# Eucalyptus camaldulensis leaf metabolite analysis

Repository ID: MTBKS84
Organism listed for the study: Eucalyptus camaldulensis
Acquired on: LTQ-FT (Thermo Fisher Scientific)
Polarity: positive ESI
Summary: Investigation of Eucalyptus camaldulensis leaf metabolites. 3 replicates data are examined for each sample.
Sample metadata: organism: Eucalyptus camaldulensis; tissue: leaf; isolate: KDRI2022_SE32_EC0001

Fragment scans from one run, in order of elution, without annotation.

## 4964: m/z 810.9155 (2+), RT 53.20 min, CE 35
strong (>30%): 680.1224 736.5759
medium (5-30%): 666.1056 722.6694 727.7446 737.4244 788.1102 793.1999 1065.4589 1164.5127 1165.5308 1221.5959
weak (<5%): 308.2391 456.2941 788.9726 794.0073 801.6349 994.4646 995.5120 1066.4955 1166.5968 1222.5570

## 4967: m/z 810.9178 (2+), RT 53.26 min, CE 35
strong (>30%): 679.8102 680.4971 736.5852
medium (5-30%): 666.0839 722.6245 727.7100 737.4975 787.9290 788.6308 793.1129 1065.4435 1164.5239 1165.6002 1221.6584
weak (<5%): 308.2049 728.5575 793.9946 801.5807 994.4761 995.4144 1066.5283 1222.5762

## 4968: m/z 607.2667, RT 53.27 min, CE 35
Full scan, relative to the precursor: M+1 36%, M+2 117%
strong (>30%): 395.2482
medium (5-30%): 363.2390 396.2989
weak (<5%): 575.3333

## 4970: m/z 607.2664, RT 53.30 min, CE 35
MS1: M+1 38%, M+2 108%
strong (>30%): 395.2305
medium (5-30%): 363.1727 396.2198
weak (<5%): 575.3651

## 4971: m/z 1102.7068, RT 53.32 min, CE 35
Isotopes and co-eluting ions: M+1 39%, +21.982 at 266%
strong (>30%): 665.3027 666.3127 1084.5665
medium (5-30%): 339.2614 485.3109 486.3037 487.2531 607.2331 608.3141 647.2500 648.3810 892.4397 893.4137 989.4702 1044.3903
weak (<5%): 357.2407 504.2833 505.1778 514.2870 536.3082 746.4532 835.4703

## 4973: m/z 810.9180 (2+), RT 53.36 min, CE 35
strong (>30%): 680.0583 736.3716 737.0002 788.0997 1164.5259
medium (5-30%): 665.8646 666.5438 681.0726 722.6249 727.7935 793.2011 994.4559 1065.5134 1066.5239 1165.6226 1221.5769 1222.5660
weak (<5%): 308.1862 456.2458 538.4173 801.4672 995.5022

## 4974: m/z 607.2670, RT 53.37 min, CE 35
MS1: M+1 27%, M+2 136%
strong (>30%): 395.2256
medium (5-30%): 363.2220 396.2290
weak (<5%): 575.2648

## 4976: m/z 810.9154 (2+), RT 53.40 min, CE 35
strong (>30%): 679.8611 680.5175 736.3677 736.9959
medium (5-30%): 665.8776 666.5087 722.6961 727.7040 787.8860 788.5299 793.2040 794.0198 801.5840 994.4413 1065.5265 1066.5236 1164.5223 1165.5509 1221.5349 1222.5649
weak (<5%): 308.1999 780.2084

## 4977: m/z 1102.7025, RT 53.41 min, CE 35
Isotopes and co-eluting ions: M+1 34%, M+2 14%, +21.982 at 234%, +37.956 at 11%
strong (>30%): 665.2893 666.2982 1084.6671
medium (5-30%): 339.1818 391.2163 485.3209 486.2215 487.2846 607.2489 608.4103 647.3151 648.3151 892.3534 893.4017 1043.4630 1044.5083 1083.5664
weak (<5%): 505.3513 746.4164 971.4584 989.4780 1074.6104

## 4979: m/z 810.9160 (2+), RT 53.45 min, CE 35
strong (>30%): 680.0723 736.6004
medium (5-30%): 666.0565 722.4578 723.1000 727.6960 737.4457 788.1019 793.1938 1065.4493 1164.5146 1165.5298 1221.5262
weak (<5%): 308.1603 666.9414 680.9538 794.0042 801.6837 994.4841 1066.4775 1166.6218 1222.5685

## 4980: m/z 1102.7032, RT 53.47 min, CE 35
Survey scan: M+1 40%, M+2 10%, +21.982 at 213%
strong (>30%): 665.2992 666.3717 1084.5088
medium (5-30%): 339.2133 485.3333 486.3356 487.2358 607.3131 608.3119 633.0987 647.3573 648.4087 892.1814 893.1880 989.6206 1044.3767
weak (<5%): 504.3943 745.2087 746.3679 834.9087 971.5596 1074.4204

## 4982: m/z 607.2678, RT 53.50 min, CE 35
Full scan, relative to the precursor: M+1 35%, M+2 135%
strong (>30%): 395.2395
medium (5-30%): 363.2006 396.3410
weak (<5%): 575.3894

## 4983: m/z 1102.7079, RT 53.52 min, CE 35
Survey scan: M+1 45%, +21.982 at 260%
strong (>30%): 648.3515 665.4343 666.4258 1044.3501 1084.7013
medium (5-30%): 372.2151 485.2560 486.2675 505.3230 607.3003 608.2192 633.4379 647.3414 746.3337 892.2516 893.3214 989.5748 1084.0659
weak (<5%): 340.3326 504.3364 632.2091 971.5425

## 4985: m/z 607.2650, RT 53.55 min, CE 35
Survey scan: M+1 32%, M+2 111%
strong (>30%): 395.1971
medium (5-30%): 363.1870 396.3089
weak (<5%): 575.3346

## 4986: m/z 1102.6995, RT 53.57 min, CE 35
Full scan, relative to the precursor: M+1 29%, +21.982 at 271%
strong (>30%): 665.2563 666.2958 1044.5067 1084.6162
medium (5-30%): 339.3437 340.2965 485.2618 486.3857 607.2874 647.5101 648.4142 892.4263
weak (<5%): 357.3893 391.3406 392.3535 487.3236 608.3455 746.2222 874.8428 893.3352 971.5652 989.5303

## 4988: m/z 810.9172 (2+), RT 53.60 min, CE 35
strong (>30%): 680.0622 736.5910
medium (5-30%): 666.0907 722.6349 727.8379 737.4072 788.0926 793.1684 1065.5073 1164.5010 1165.5652 1221.5466
weak (<5%): 308.2591 671.2565 681.0150 793.8876 801.5356 994.4597 995.4548 1066.5690 1166.5010 1222.5789

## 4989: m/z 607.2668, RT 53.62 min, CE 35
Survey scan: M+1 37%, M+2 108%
strong (>30%): 395.2192
medium (5-30%): 363.2468 396.3091
weak (<5%): 575.2805

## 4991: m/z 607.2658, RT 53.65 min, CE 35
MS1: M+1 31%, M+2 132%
strong (>30%): 395.2175
medium (5-30%): 363.1880 396.2803

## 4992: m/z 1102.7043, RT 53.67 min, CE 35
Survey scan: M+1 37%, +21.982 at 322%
strong (>30%): 665.3311 666.3912 1044.3799 1084.5496
medium (5-30%): 339.1449 485.3213 486.3279 487.3949 505.3403 607.2739 608.3849 633.2331 647.3453 648.3689 892.5637 893.3988 971.3447 989.6035
weak (<5%): 391.3030 504.2974 598.4735 891.9589

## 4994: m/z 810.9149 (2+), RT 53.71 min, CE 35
strong (>30%): 680.0621 736.5641
medium (5-30%): 666.1121 722.4629 723.0680 737.4651 787.8911 788.4966 793.1747 1065.5049 1164.5151 1165.5411 1221.5830
weak (<5%): 308.2157 680.9639 727.7335 793.9686 801.7751 994.4031 1066.4727 1222.6582

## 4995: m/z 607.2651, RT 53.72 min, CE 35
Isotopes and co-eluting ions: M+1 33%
strong (>30%): 395.2302
medium (5-30%): 363.2115 396.3111
weak (<5%): 575.2504

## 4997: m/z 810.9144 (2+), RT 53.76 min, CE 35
strong (>30%): 680.0882 736.3882 737.0123
medium (5-30%): 666.0499 680.8998 722.5604 727.6736 787.9084 788.5904 793.2416 801.6483 1065.4785 1164.5011 1165.6040 1221.5776 1222.6213
weak (<5%): 308.2285 657.6541 671.0028 723.3961 994.4642 1066.5286

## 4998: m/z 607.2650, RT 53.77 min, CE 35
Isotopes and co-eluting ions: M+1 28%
strong (>30%): 395.2323
medium (5-30%): 363.2110 396.3123
weak (<5%): 575.3954

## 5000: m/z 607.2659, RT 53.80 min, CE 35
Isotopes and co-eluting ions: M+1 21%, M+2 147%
strong (>30%): 395.2076
medium (5-30%): 363.1890 396.2778
weak (<5%): 575.3666

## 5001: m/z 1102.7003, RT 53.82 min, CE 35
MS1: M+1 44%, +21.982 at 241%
strong (>30%): 665.2379 666.3007 1084.6741
medium (5-30%): 485.3084 486.2043 487.2143 504.3695 606.8752 607.7382 608.3681 647.2375 648.2917 892.3282 893.4445 971.5675 989.5135 1043.9277 1044.6240 1083.8951
weak (<5%): 633.1303 746.3758 834.6344

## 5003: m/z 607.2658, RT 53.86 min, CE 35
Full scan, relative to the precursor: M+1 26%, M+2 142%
strong (>30%): 395.2090
medium (5-30%): 363.3019 396.2202
weak (<5%): 575.2531

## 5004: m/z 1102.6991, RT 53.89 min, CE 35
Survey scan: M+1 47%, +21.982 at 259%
strong (>30%): 665.3409 666.3120 1044.5601 1084.7057
medium (5-30%): 339.2495 485.3278 486.2115 504.2508 505.1862 607.2158 608.3448 647.3021 648.2159 746.4549 892.4895 893.3051 971.5065 1043.8625
weak (<5%): 487.1993 537.3440 598.6501 1083.7332

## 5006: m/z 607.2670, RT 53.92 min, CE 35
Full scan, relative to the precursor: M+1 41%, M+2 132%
strong (>30%): 395.2241
medium (5-30%): 363.2033 396.2170
weak (<5%): 575.2286

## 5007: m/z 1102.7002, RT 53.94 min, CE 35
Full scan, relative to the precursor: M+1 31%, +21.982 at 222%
strong (>30%): 665.3121 666.2889 1044.4331 1084.5642
medium (5-30%): 339.1922 485.2236 486.2363 608.3820 647.2646 648.4128 892.4517 1074.4449
weak (<5%): 391.2441 487.1697 599.1766 607.2462 633.0887 666.8901 746.4423 893.4127 970.9708 989.4293

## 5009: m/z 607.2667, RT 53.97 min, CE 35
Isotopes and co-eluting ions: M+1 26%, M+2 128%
strong (>30%): 395.2409
medium (5-30%): 363.2236 396.2624
weak (<5%): 575.3292

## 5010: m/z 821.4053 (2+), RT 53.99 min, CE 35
strong (>30%): 668.3580 682.4086 799.1628 804.3234 812.6690 1133.5286 1169.5452 1226.5476 1246.5789
medium (5-30%): 478.2861 669.0137 677.0655 690.7404 725.0628 733.3914 738.8082 739.4122 962.5153 1134.4941 1170.5676 1227.6724 1247.6508

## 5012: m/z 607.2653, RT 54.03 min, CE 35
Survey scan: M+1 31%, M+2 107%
strong (>30%): 395.2443
medium (5-30%): 363.2717 396.2931
weak (<5%): 575.3051

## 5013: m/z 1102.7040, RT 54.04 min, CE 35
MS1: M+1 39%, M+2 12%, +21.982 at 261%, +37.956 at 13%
strong (>30%): 647.2655 665.3154 666.3605 1084.6522
medium (5-30%): 339.2596 358.0476 485.2213 486.3393 487.1464 515.3838 607.2534 608.2035 633.2775 638.4549 648.3219 834.3773 835.2013 892.3708 893.5126 1044.5781
weak (<5%): 505.2807 860.2520

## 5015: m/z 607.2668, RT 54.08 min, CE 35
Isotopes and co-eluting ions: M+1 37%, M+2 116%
strong (>30%): 395.2168
medium (5-30%): 363.2286 396.2137
weak (<5%): 575.3040

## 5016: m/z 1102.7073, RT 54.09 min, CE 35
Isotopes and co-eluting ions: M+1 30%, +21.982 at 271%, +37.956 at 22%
strong (>30%): 665.2967 666.2814 1084.6864
medium (5-30%): 339.0591 485.3711 486.3417 504.2129 607.3079 608.2704 647.2086 648.3610 746.3577 892.3248 893.5111 971.4727 1043.3550 1044.4478 1083.7135
weak (<5%): 514.2319 620.3240 632.3215 1074.6787

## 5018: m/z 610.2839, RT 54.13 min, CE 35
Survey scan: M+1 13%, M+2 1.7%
strong (>30%): 397.2322 398.2770 448.2288 449.2225
medium (5-30%): 195.0370 236.1660 365.2563 366.2408 368.2153 436.1081 437.2333 577.3303 578.3528
weak (<5%): 174.1319 192.0806 196.1675 224.2421 369.2961 434.2936 592.2037

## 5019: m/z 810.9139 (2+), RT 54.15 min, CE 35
strong (>30%): 680.0776 736.5799
medium (5-30%): 666.1004 681.0433 722.4430 723.0611 737.4509 787.8928 788.5092 793.2205 1065.4817 1164.5272 1165.5706 1221.5852
weak (<5%): 308.2493 727.7631 793.9555 802.1169 994.4538 1066.4758 1166.6332 1222.5859

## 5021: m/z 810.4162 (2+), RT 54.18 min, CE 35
strong (>30%): 736.5800
medium (5-30%): 666.1222 679.8246 680.4811 722.5986 737.4261 787.9097 788.5294 793.1960 1065.4670 1164.5139 1165.5442 1221.5828 1222.5840
weak (<5%): 308.1815 727.7349 793.8906 801.6625 994.4479 995.4647 1066.4875

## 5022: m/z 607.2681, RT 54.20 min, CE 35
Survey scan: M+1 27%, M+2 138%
strong (>30%): 395.2103
medium (5-30%): 363.2455 396.2349
weak (<5%): 575.2378

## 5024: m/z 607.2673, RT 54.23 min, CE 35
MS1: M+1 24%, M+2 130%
strong (>30%): 395.2316
medium (5-30%): 363.2532 396.2059
weak (<5%): 575.2574

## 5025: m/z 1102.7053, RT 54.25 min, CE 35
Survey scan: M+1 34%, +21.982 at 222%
strong (>30%): 648.4489 665.2878 666.3154 1084.6306
medium (5-30%): 485.3159 486.3530 504.2279 608.2858 647.3068 892.2571 893.1263 971.5675 1044.4633
weak (<5%): 339.2126 340.2526 536.2900 598.6056 607.4863 746.3433 834.4181 860.5723 989.4733

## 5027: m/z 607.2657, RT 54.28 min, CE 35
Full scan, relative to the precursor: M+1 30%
strong (>30%): 395.2340
medium (5-30%): 363.2411 396.3395
weak (<5%): 575.2629

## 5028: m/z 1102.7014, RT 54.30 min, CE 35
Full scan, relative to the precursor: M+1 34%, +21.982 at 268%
strong (>30%): 648.3657 665.2963 666.3485 1084.5985
medium (5-30%): 339.2113 340.2246 485.3431 486.2689 505.2687 607.3021 608.3284 647.2975 835.4624 892.5546 893.5896 971.5599 1043.4766 1044.4268 1074.4209
weak (<5%): 487.3378 632.4594 834.4042

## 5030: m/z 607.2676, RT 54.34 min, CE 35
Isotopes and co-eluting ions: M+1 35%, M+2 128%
strong (>30%): 395.2231
medium (5-30%): 363.1792 396.2169
weak (<5%): 575.3201

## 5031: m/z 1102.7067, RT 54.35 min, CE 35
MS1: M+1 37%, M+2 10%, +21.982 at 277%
strong (>30%): 648.3964 665.3149 666.3182 1044.4459 1084.6986
medium (5-30%): 339.3396 485.1837 486.2643 487.3123 504.4613 607.3820 608.2654 632.2053 633.3385 647.2640 891.3092 892.4430 893.4517 971.5884 989.5192 1084.0511
weak (<5%): 536.0563

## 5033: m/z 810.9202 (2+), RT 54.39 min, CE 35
strong (>30%): 680.0851 736.5818
medium (5-30%): 666.0671 722.6212 737.4589 787.9028 788.5203 793.1326 1065.4729 1164.5132 1165.5599 1221.5322 1222.5878
weak (<5%): 681.0008 727.7601 794.0718 994.4942 995.6242 1066.4624 1166.5587

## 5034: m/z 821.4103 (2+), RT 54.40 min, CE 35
strong (>30%): 668.5174 677.0963 682.5601 725.1469 738.8157 799.1642 804.6216 812.3962 813.1304 1133.5043 1169.5007 1226.5236 1227.4877 1246.5795 1247.5563
medium (5-30%): 478.2465 648.4016 691.0337 702.0941 733.6611 803.7656 1170.5020

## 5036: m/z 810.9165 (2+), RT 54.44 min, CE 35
strong (>30%): 680.0791 736.3570 737.0069
medium (5-30%): 665.8322 666.4882 680.9954 722.6661 728.0488 787.8712 788.5273 793.1992 794.0112 801.6607 994.4327 1065.4800 1066.5168 1164.5079 1165.5850 1221.5845 1222.5791
weak (<5%): 308.1787 456.2386

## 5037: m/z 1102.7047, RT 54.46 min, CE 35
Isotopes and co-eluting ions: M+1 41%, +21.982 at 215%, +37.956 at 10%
strong (>30%): 648.4583 665.2657 666.3229 1044.3152 1084.5698
medium (5-30%): 339.1639 485.2707 486.2667 487.1936 599.4183 607.3827 608.3867 647.3648 892.3961 893.4602 971.5701 989.4907 1074.5957
weak (<5%): 536.1630 638.3614 835.5560 1083.8960

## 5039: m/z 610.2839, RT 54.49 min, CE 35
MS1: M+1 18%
strong (>30%): 397.2722 448.2169 449.2318
medium (5-30%): 195.0961 236.2050 365.2571 366.2262 368.1163 398.2651 436.1189 577.3192 578.2858
weak (<5%): 174.1212 224.1596 369.2502 434.1705 437.1922 592.2633

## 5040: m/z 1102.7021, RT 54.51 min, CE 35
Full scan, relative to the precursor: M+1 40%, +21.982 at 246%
strong (>30%): 665.2684 666.2897 1044.4803 1084.5586
medium (5-30%): 339.2780 485.3198 486.2897 607.0818 608.2654 633.3933 647.2738 648.3084 892.6487 893.5172 989.5736
weak (<5%): 487.2891 504.3141 619.5186 834.1102 835.5555 1043.7667 1074.4160

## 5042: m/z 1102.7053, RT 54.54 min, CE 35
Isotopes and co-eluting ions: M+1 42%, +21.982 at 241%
strong (>30%): 648.4015 665.3083 666.3105 1044.3368 1084.6343
medium (5-30%): 339.1923 485.2517 486.2668 607.2887 608.3619 647.2596 713.3696 746.3135 892.4275 893.2460 989.6436
weak (<5%): 340.0508 633.4504 745.6286 835.1594 971.3821 1043.2981

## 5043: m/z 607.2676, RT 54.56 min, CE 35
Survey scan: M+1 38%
strong (>30%): 395.2209
medium (5-30%): 363.2301 396.3159
weak (<5%): 575.2789

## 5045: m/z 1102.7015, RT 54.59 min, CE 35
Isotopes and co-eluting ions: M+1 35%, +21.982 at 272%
strong (>30%): 648.3514 665.3149 666.4174 1044.3822 1084.8047
medium (5-30%): 339.4109 391.3108 485.3070 486.2300 487.4632 504.2870 607.3647 608.4751 647.2401 860.3282 892.4635 893.3428 989.3428 1084.1851
weak (<5%): 745.2980 971.6620 1074.6226

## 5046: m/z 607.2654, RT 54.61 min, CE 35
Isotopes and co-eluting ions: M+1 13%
strong (>30%): 395.2169
medium (5-30%): 363.2123 396.2158
weak (<5%): 575.2175

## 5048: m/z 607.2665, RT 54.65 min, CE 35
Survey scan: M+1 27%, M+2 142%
strong (>30%): 395.2031
medium (5-30%): 363.2213 396.2509
weak (<5%): 575.2782

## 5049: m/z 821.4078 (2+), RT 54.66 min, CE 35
strong (>30%): 668.4974 677.0757 682.2587 682.8731 691.1017 725.0089 733.4703 738.8160 804.2956 812.5184 813.2527 1133.5110 1169.4133 1226.5562 1227.6067 1246.6176
medium (5-30%): 478.3429 648.3700 739.4777 799.2404 962.5848 1247.6254

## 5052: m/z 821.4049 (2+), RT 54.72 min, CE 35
strong (>30%): 478.3110 648.4464 668.6331 676.8305 682.6107 691.0735 725.0775 733.5322 738.9268 798.9344 803.9266 804.6134 812.5012 813.1362 1133.5193 1169.4738 1170.5691 1226.5262 1227.4841 1246.6323 1247.6835
medium (5-30%): 1134.5701

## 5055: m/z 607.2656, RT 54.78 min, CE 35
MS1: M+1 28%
strong (>30%): 395.2281
medium (5-30%): 363.2308 396.2794
weak (<5%): 575.3668

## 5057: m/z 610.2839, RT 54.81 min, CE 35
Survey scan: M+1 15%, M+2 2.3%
strong (>30%): 397.2803 398.2943 448.2062 449.2178
medium (5-30%): 195.0991 236.2112 365.2532 366.2493 368.2074 436.1936 437.2548 577.3133 578.3074
weak (<5%): 174.2248 192.1708 196.1997 224.1518 337.2291 369.2884 434.2220 435.4886 592.2885

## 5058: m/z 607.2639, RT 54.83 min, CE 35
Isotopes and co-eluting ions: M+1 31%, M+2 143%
strong (>30%): 395.2137
medium (5-30%): 363.2091 396.2271
weak (<5%): 575.2253

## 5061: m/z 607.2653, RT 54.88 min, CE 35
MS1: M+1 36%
strong (>30%): 395.2541
medium (5-30%): 363.1881 396.3607
weak (<5%): 575.3480

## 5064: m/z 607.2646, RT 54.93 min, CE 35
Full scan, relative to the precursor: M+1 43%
strong (>30%): 395.2212
medium (5-30%): 363.2069 396.2935
weak (<5%): 575.1789
